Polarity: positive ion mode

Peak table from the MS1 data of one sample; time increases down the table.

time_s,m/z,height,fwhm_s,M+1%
174,513.601,7.9e3,2,76
174,462.743,7.3e3,2,-
174,273.951,5.6e3,3,-
174,407.707,4.2e3,2,-
174,326.071,4.1e3,2,-
174,503.891,4.0e3,3,-
174,525.290,1.8e4,2,18
174,445.261,5.3e3,3,-
174,407.459,4.8e3,2,-
175,520.332,2.4e4,2,-
175,583.795,1.1e4,3,39
175,583.546,9.2e3,2,91
175,126.992,5.2e3,4,-
175,442.233,4.8e3,2,51
175,626.832,4.7e3,2,66
175,777.723,4.2e3,2,108
175,583.802,1.2e4,2,37
175,295.155,4.3e3,2,79
175,494.273,4.2e3,2,-
176,471.262,1.4e4,2,-
176,471.010,1.2e4,3,57
176,239.969,7.6e3,3,-
176,456.214,7.0e3,2,49
176,873.460,6.4e3,1,-
176,437.237,6.2e3,2,52
176,236.999,5.8e3,9,-
176,304.480,5.3e3,2,42
176,304.209,4.1e3,2,-
176,389.198,9.1e3,3,61
176,627.674,5.2e3,3,-
176,583.291,4.3e3,2,-
176,515.957,4.8e3,2,85
176,528.788,4.0e3,2,74
176,475.235,3.7e3,2,-
177,400.238,2.1e4,2,66
177,610.841,1.0e4,3,69
177,621.834,4.3e3,2,-
177,671.809,1.9e4,2,74
177,460.859,1.0e4,2,71
177,514.803,1.0e4,2,55
177,345.899,7.9e3,2,-
177,578.287,7.4e3,4,98
177,346.150,5.5e3,2,-
177,441.271,4.8e3,2,-
177,416.921,4.1e3,2,77
177,690.785,3.8e3,2,68
177,434.216,1.5e4,3,-
177,433.967,1.5e4,3,57
177,412.879,1.4e4,3,66
177,255.942,1.3e4,7,-
177,413.218,7.3e3,3,-
177,618.817,5.7e3,2,35
177,598.780,4.2e3,2,-
178,571.323,9.6e3,3,60
178,273.951,5.9e3,1,-
178,441.761,7.4e3,2,-
178,167.549,5.5e3,133,-
178,588.346,4.5e3,2,93
178,282.907,3.8e3,3,-
178,256.954,3.7e3,8,-
178,606.843,1.2e4,3,65
178,239.969,7.3e3,3,-
178,609.113,4.7e3,2,-
178,761.402,3.6e3,3,-
178,564.356,2.0e4,2,27
178,569.311,1.4e4,2,-
179,381.847,1.1e4,2,66
179,706.346,4.1e3,2,-
179,609.314,3.7e3,3,-
179,442.765,3.7e3,2,55
179,468.967,2.0e4,2,-
179,441.296,1.3e4,2,53
179,523.931,8.2e3,3,-
179,375.376,6.4e3,2,-
179,628.329,4.4e3,3,-
179,628.085,4.3e3,2,70
179,619.630,3.9e3,2,-
179,468.715,2.0e4,2,61
179,437.256,1.7e4,3,-
179,624.621,1.2e4,2,96
179,272.933,9.4e3,8,-
179,917.446,7.6e3,2,100
179,687.371,5.7e3,3,-
179,375.176,5.7e3,3,-
179,405.525,5.6e3,2,70
179,469.470,5.2e3,2,-
179,682.420,4.2e3,2,-
180,664.664,1.5e4,2,107
180,508.791,5.2e3,1,-
180,436.751,1.2e4,2,47
180,654.867,7.9e3,2,71
180,508.491,4.5e3,2,-
180,553.298,4.1e3,2,65
180,508.241,4.0e3,3,-
180,432.223,3.7e3,3,-
180,237.206,1.3e4,2,-
180,436.914,7.7e3,3,-
180,432.476,3.9e3,3,-
181,539.958,1.0e4,2,85
181,473.409,6.9e3,2,-
181,316.051,2.4e4,2,-
181,188.917,1.5e4,2,-
181,318.875,1.5e4,3,-
181,120.079,1.1e4,2,-
181,231.907,1.1e4,107,-
181,273.955,1.1e4,6,-
181,280.093,7.6e3,2,-
181,77.037,6.8e3,2,-
181,539.269,5.7e3,2,-
181,352.834,6.2e3,2,-
181,218.974,5.0e3,7,-
181,333.828,4.3e3,2,67
182,472.769,4.5e3,3,-
182,594.826,1.1e4,2,64
182,566.598,5.6e3,2,-
182,547.774,4.0e3,2,-
182,783.855,3.7e3,3,43
182,553.951,2.3e4,2,105
182,608.382,1.4e4,2,25
182,613.340,7.1e3,2,-
182,830.420,5.8e3,2,90
182,425.452,5.3e3,2,-
182,548.275,4.7e3,2,-
182,567.274,4.0e3,3,-
183,147.034,5.5e3,65,-
183,498.250,4.2e3,2,-
183,520.268,1.6e4,2,80
183,779.893,4.0e3,2,-
183,498.501,3.9e3,2,-
184,273.951,5.6e3,7,-
184,643.315,3.8e3,2,-
184,524.935,3.6e3,2,81
184,633.823,5.9e3,2,49
184,634.076,4.8e3,2,-
184,540.037,4.5e3,1,-
184,539.788,4.4e3,2,-
184,208.943,4.5e3,73,-
185,481.571,1.8e4,2,-
185,558.275,9.6e3,1,97
185,443.772,9.3e3,2,48
185,588.869,9.0e3,2,65
185,817.937,7.2e3,2,81
185,505.765,4.2e3,2,62
185,627.643,9.9e3,2,90
185,409.867,8.5e3,2,79
185,481.901,6.9e3,2,-
185,721.850,5.9e3,2,73
185,569.642,4.3e3,2,76
185,427.480,3.8e3,3,46
185,556.988,1.4e4,2,79
185,775.427,5.4e3,2,45
185,756.851,5.3e3,2,59
185,770.471,5.2e3,2,-
185,614.291,5.1e3,2,-
185,218.974,4.8e3,9,-
185,491.255,4.1e3,2,72
185,409.860,1.1e4,2,64
185,652.411,8.5e3,2,30
185,326.066,4.9e3,2,-
185,756.597,3.5e3,3,117
186,657.368,5.5e3,2,-
186,539.626,5.0e3,3,-
186,590.818,1.4e4,3,67
186,443.010,7.5e3,3,-
186,442.760,7.1e3,2,58
186,472.605,5.8e3,2,-
186,243.206,1.6e4,2,14
186,486.586,8.1e3,2,72
187,726.339,1.8e4,2,81
187,651.326,1.5e4,2,86
187,497.213,6.9e3,2,78
187,593.826,4.6e3,2,66
187,498.229,4.2e3,2,52
187,548.051,4.5e3,2,-
187,547.804,3.8e3,2,92
187,940.508,2.2e4,2,52
187,481.749,1.3e4,2,54
187,471.485,6.3e3,1,-
187,500.724,6.3e3,2,52
187,489.322,5.7e3,3,-
187,676.293,5.3e3,2,72
187,321.499,5.1e3,2,-
187,962.485,4.4e3,2,49
187,503.734,4.2e3,2,-
188,675.968,6.6e3,2,-
188,936.279,5.1e3,3,-
188,819.453,3.9e3,2,50
188,935.847,3.7e3,4,-
188,935.991,6.6e3,2,-
188,936.130,5.3e3,3,-
188,475.727,4.4e3,3,-
188,521.283,4.2e3,2,-
188,814.505,4.2e3,3,38
188,936.424,4.0e3,2,-
188,912.504,4.0e3,3,45
188,255.010,3.8e3,7,-
188,701.389,3.6e3,2,-
189,273.166,1.6e4,4,14
189,573.505,8.1e3,3,-
189,545.256,6.3e3,2,-
189,444.265,6.2e3,2,-
189,717.354,5.8e3,3,72
189,696.436,5.1e3,2,40
189,545.508,4.0e3,2,-
189,713.684,1.9e4,2,106
189,229.140,1.4e4,6,14
189,573.307,8.7e3,2,-
189,716.619,6.3e3,3,-
189,716.127,5.9e3,3,-
189,716.881,4.6e3,2,-
189,260.185,2.4e4,2,-
189,711.032,1.1e4,3,114
189,165.046,7.4e3,77,-
189,543.262,5.3e3,2,-
189,573.104,5.0e3,2,-
189,723.674,4.7e3,2,37
189,173.080,4.2e3,3,-
189,724.343,4.1e3,3,-
189,616.244,3.5e3,2,-
190,217.104,8.0e3,4,-
190,599.997,7.0e3,2,100
190,236.995,6.4e3,3,-
190,904.883,5.2e3,2,80
190,450.253,4.9e3,2,59
190,450.506,4.7e3,2,-
190,460.250,4.2e3,2,-
190,394.197,3.8e3,2,-
190,528.276,3.9e3,3,-
191,241.105,1.1e4,3,-
191,757.944,3.7e3,2,-
191,505.297,1.9e4,2,84
191,477.307,7.6e3,2,52
191,273.955,5.4e3,5,-
191,757.433,3.9e3,2,-
191,521.811,3.6e3,2,49
192,126.994,5.6e3,3,-
192,188.068,4.7e3,4,-
192,503.786,1.1e4,2,-
192,735.067,6.3e3,2,126
192,626.857,4.2e3,2,-
192,671.041,4.2e3,2,97
193,430.242,2.3e4,2,-
193,503.538,9.5e3,2,63
193,255.945,1.4e4,15,-
194,431.707,1.6e4,2,47
194,560.970,9.0e3,2,94
194,576.322,6.7e3,2,42
194,689.900,6.5e3,2,77
194,576.577,4.2e3,3,-
195,236.999,6.7e3,18,-
195,255.010,4.3e3,2,-
195,655.079,3.7e3,2,-
195,645.600,8.8e3,2,-
195,645.346,6.9e3,2,87
195,860.788,3.8e3,2,-
195,610.608,3.8e3,2,-
195,626.834,3.5e3,2,46
195,427.881,9.5e3,3,83
195,580.306,4.6e3,2,-
195,482.304,4.2e3,2,-
195,957.291,3.6e3,2,-
196,622.346,2.5e4,2,-
196,239.966,9.3e3,32,-
196,633.837,5.9e3,2,-
196,203.063,1.2e4,4,14
196,641.323,7.6e3,2,75
196,259.203,2.5e4,2,-
196,718.363,1.4e4,2,-
196,718.698,7.8e3,3,-
196,666.344,6.6e3,2,-
196,567.294,5.1e3,2,66
196,273.951,5.1e3,10,-
196,719.033,4.0e3,2,-
196,548.512,4.0e3,2,-
197,553.781,4.8e3,3,-
197,149.044,4.4e3,2,-
197,504.316,4.0e3,2,-
197,257.975,5.3e3,38,-
197,677.332,3.6e3,1,75
198,315.077,4.4e3,2,-
198,406.652,3.7e3,2,-
198,471.947,3.6e3,2,74
198,299.108,1.8e4,3,14
198,741.710,1.0e4,2,114
198,557.305,8.0e3,2,72
198,566.269,4.5e3,2,-
199,597.570,3.7e3,2,-
199,779.525,1.3e4,4,-
199,743.393,8.4e3,2,126
199,798.181,4.9e3,2,-
200,846.171,2.3e4,4,-
200,987.728,2.0e4,2,12
200,185.114,1.8e4,3,-
200,987.478,1.7e4,2,87
200,857.470,1.3e4,3,-
200,939.745,1.1e4,4,-
200,830.513,1.1e4,3,-
200,830.684,1.1e4,3,-
200,988.226,9.7e3,2,-
200,952.644,7.3e3,4,-
200,285.127,6.4e3,3,-
200,659.827,6.0e3,3,-
200,830.844,5.2e3,3,-
200,772.697,5.0e3,3,-
200,604.623,3.9e3,3,-
200,705.479,1.4e4,4,-
200,939.854,1.4e4,3,-
200,846.372,1.2e4,4,-
200,712.157,8.5e3,3,-
200,952.521,7.6e3,4,-
200,762.708,5.9e3,3,128
200,849.864,4.5e3,2,-
200,361.137,4.5e3,2,-
200,996.711,4.4e3,4,-
200,940.531,3.6e3,4,-
200,651.060,1.5e4,4,-
200,952.410,5.4e3,4,-
200,651.368,4.4e3,3,-
200,849.759,4.4e3,3,-
201,952.630,6.6e3,5,-
201,689.016,5.0e3,2,125
201,603.621,3.9e3,2,69
201,240.150,2.3e4,2,17
201,857.674,8.2e3,3,-
201,758.565,3.7e3,3,-
201,630.859,3.7e3,2,69
201,771.163,3.6e3,2,-
201,678.848,1.0e4,2,73
201,857.576,9.7e3,5,-
201,555.254,7.3e3,2,62
201,547.270,4.1e3,2,-
201,370.506,1.4e4,2,50
201,940.298,9.1e3,6,-
201,940.405,6.9e3,6,-
201,724.652,5.9e3,2,111
201,952.744,5.8e3,2,-
201,680.358,3.7e3,2,-
202,940.080,1.5e4,4,-
202,940.188,1.4e4,4,-
202,594.296,4.2e3,3,-
202,952.971,4.2e3,4,-
202,680.163,3.8e3,2,-
202,942.399,1.0e4,2,78
202,639.361,4.8e3,2,-
202,594.549,4.1e3,1,-
202,998.691,1.7e4,3,-
202,641.250,5.5e3,2,95
202,126.993,5.1e3,3,-
202,257.135,3.6e3,3,-
202,650.395,3.6e3,3,-
203,566.808,4.9e3,3,-
203,650.404,3.7e3,3,-
203,888.009,5.9e3,3,-
203,760.576,3.7e3,2,-
203,999.185,3.6e3,2,-
204,998.819,1.3e4,3,-
204,999.067,6.9e3,4,-
204,218.974,4.7e3,8,-
204,268.083,4.2e3,2,-
205,584.356,5.4e3,2,101
205,202.013,5.8e3,140,-
205,653.949,4.6e3,2,-
205,388.192,9.4e3,2,49
205,654.347,6.6e3,3,-
205,654.149,6.4e3,2,-
205,545.287,5.8e3,2,-
205,654.546,4.3e3,2,-
206,203.063,1.7e4,3,14
206,805.384,1.4e4,2,-
206,805.187,1.3e4,2,-
206,805.792,8.2e3,2,-
206,805.992,4.2e3,3,-
206,812.974,3.9e3,1,-
206,873.941,3.6e3,2,83
206,805.591,9.7e3,2,-
206,638.361,7.2e3,2,-
206,637.868,4.8e3,2,-
207,707.948,7.1e3,3,112
208,304.961,4.4e3,3,-
208,234.044,3.6e3,2,-
208,573.279,5.2e3,3,64
208,395.171,4.0e3,2,-
208,592.257,3.7e3,2,-
209,304.247,1.1e4,2,-
209,218.977,4.7e3,2,-
209,256.954,3.9e3,22,-
210,414.185,4.2e3,2,47
210,130.064,1.2e4,2,-
210,331.207,1.1e4,4,16
210,165.048,6.4e3,3,-
211,98.983,6.2e3,2,-
211,273.955,5.5e3,7,-
211,88.950,2.4e4,1,-
211,316.053,1.8e4,1,-
211,188.918,1.5e4,1,-
211,318.876,1.2e4,3,-
211,101.949,9.4e3,117,-
211,273.951,8.1e3,11,-
211,167.012,1.9e4,121,-
211,255.942,1.7e4,7,-
